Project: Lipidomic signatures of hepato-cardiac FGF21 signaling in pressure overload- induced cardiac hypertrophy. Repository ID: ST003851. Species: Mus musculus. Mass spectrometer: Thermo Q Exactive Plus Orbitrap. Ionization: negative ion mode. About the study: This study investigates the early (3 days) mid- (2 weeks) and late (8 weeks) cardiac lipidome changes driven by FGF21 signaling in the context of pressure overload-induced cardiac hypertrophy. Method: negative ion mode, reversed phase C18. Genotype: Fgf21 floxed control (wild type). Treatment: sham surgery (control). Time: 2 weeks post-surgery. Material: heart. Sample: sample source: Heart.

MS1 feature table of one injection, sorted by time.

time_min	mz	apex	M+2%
14.58	975.7580	8.7e4	-
14.58	287.9040	8.2e4	-
14.58	177.9484	7.7e4	-
14.58	260.8992	7.0e4	-
14.58	159.0651	6.8e4	-
14.58	173.0809	6.7e4	-
14.58	201.1124	6.7e4	-
14.59	153.8674	3.3e5	-
14.59	277.8750	3.3e5	35
14.59	216.8798	3.2e5	-
14.59	171.8843	2.3e5	-
14.59	293.1764	2.1e5	-
14.59	221.8293	1.6e5	-
14.59	189.8605	1.0e5	-
14.59	218.8752	9.1e4	-
14.59	210.9160	8.7e4	-
14.59	191.8558	6.6e4	-
14.60	198.9036	1.0e5	-
14.60	191.8577	7.1e4	-
14.60	217.8379	6.9e4	-
14.60	379.2697	6.5e4	-
14.61	283.7819	9.3e4	-
14.62	820.6149	7.3e4	-
14.63	222.8840	2.1e5	-
14.64	795.4805	8.7e4	-
14.65	234.8197	7.5e4	-
14.65	245.0044	6.5e4	-
14.69	763.6047	2.3e5	-
14.69	1004.7709	9.3e4	-
14.69	212.9974	7.8e4	-
14.71	220.8869	2.5e5	-
14.71	887.7244	2.1e5	16
14.71	890.6876	2.1e5	-
14.73	779.5999	3.0e5	14
14.74	916.7034	2.0e5	22
14.75	682.6370	1.7e5	-
14.77	1467.9351	1.9e5	-
14.77	720.6525	1.6e5	-
14.77	652.6261	1.2e5	-
14.77	698.6141	1.2e5	-
